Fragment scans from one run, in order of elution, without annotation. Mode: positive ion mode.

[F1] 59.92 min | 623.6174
• 245.1872 2
• 265.3108 3
• 282.2454 6
• 283.2828 2
• 300.2874 11
• 301.3418 4
• 339.2709 2
• 341.3924 5
• 367.3574 2
• 494.5746 2
• 511.3316 5
• 563.6479 4
• 565.0714 8
• 565.6778 100
• 566.6250 3
• 567.5209 22
• 587.7203 3
• 588.8109 2
• 591.6165 2
• 604.7886 18
• 605.7364 50
• 606.6639 15

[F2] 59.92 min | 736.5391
• 124.9997 2
• 184.0729 100
• 185.0766 26
• 186.0773 11
• 266.2836 1
• 294.3150 9
• 551.3252 1
• 607.3835 1
• 612.5643 1

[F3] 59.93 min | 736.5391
• 184.0247 100
• 184.9798 26
• 185.9947 7
• 294.3624 10
• 378.4184 2
• 548.6567 2
• 551.6359 6
• 552.5846 2
• 590.7949 1
• 595.6497 8
• 607.4993 4
• 612.6187 14
• 663.5165 67
• 664.5101 3
• 666.2395 2
• 676.7544 4
• 677.8196 2
• 689.9254 2
• 701.5088 5
• 717.7653 5
• 718.7437 13
• 719.6628 6

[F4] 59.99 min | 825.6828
• 184.0352 100
• 185.0379 2
• 642.7142 3
• 683.8812 3
• 684.7063 29
• 685.7731 1
• 765.6636 4
• 766.6356 18
• 807.7620 26
• 808.6592 1

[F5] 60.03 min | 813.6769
• 184.0738 100
• 185.0974 6
• 207.9550 2
• 606.7345 2
• 627.6929 3
• 628.7108 20
• 630.7068 1
• 672.8290 1
• 715.8071 2
• 726.6549 3
• 753.5090 2
• 754.7340 7
• 755.8483 1
• 795.7922 13

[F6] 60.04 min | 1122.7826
• 255.1860 33
• 283.1873 52
• 309.3823 100
• 310.2939 39
• 311.3724 30
• 314.3856 24
• 340.2665 44
• 487.0659 48
• 498.3680 45
• 513.3525 27
• 546.5632 37
• 604.6056 33
• 728.8048 24
• 833.7119 24
• 905.0570 35
• 961.3213 26
• 966.7122 29
• 1003.4105 26
• 1010.7596 39
• 1052.6256 43
• 1091.0502 42
• 1105.1680 86

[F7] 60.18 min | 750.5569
• 184.0821 19
• 185.0903 6
• 359.2487 10
• 361.3251 14
• 364.2487 100
• 365.2828 7
• 366.2029 5
• 387.4173 42
• 390.3198 71
• 392.3058 45
• 393.1433 4
• 565.6217 7
• 607.6898 5
• 609.6775 30
• 626.7089 7
• 649.7590 7
• 663.5751 22
• 690.6787 4
• 692.9164 5
• 705.6580 4
• 707.7015 10
• 732.5748 50

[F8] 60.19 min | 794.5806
• 184.0809 38
• 368.4344 2
• 378.4148 2
• 388.4266 1
• 406.4712 2
• 408.4667 2
• 521.5527 4
• 526.4888 2
• 607.7317 1
• 609.7975 2
• 611.7063 2
• 614.6946 4
• 632.7410 1
• 639.6982 3
• 651.7273 1
• 652.7201 2
• 653.6938 100
• 734.8530 1
• 735.7412 21
• 736.6362 1
• 751.6426 11
• 776.8254 5

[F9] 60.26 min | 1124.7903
• 432.4026 35
• 471.2667 36
• 488.3481 48
• 498.4982 51
• 512.3619 56
• 515.4884 36
• 517.5275 54
• 520.8235 52
• 542.3876 42
• 615.8427 76
• 697.4358 40
• 728.3752 60
• 855.7358 39
• 967.0281 41
• 976.9926 41
• 986.0118 69
• 1019.9462 46
• 1064.9037 40
• 1093.1760 48
• 1106.9006 59
• 1107.7841 100
• 1108.5093 33

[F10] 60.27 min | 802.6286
• 184.0483 100
• 185.0402 16
• 186.0143 2
• 414.3715 4
• 415.3364 3
• 492.3807 1
• 509.4267 2
• 510.4079 2
• 640.7228 1
• 662.6766 9
• 679.6166 2
• 680.6692 7
• 759.7074 8
• 760.6592 76
• 761.4883 2
• 785.1982 1
• 785.9222 4

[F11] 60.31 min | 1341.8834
• 511.7013 21
• 574.6854 44
• 588.9365 61
• 633.5126 20
• 652.9016 47
• 727.5981 23
• 746.8552 25
• 758.7403 46
• 764.7098 30
• 769.7708 43
• 817.9752 25
• 838.8690 33
• 1058.1025 22
• 1058.7728 41
• 1120.9642 48
• 1180.3152 22
• 1224.2057 23
• 1246.4246 77
• 1284.1780 21
• 1299.2341 28
• 1323.6560 58
• 1324.3914 100

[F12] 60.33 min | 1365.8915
• 997.1969 26
• 997.9924 38
• 999.0876 67
• 999.9622 60
• 1000.9552 64
• 1001.8937 9
• 1160.6785 25
• 1161.9935 100
• 1162.9341 60
• 1163.9542 18
• 1176.0140 10
• 1313.1794 10
• 1348.2178 18

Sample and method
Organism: Homo sapiens
Mass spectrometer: LTQ Orbitrap Velos
Study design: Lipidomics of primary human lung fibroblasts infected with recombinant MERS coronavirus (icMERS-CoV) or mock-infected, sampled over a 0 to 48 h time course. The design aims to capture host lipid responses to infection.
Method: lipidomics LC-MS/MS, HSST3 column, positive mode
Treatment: mock infection (control)
Time: 48 h
Material: primary lung fibroblasts
Project: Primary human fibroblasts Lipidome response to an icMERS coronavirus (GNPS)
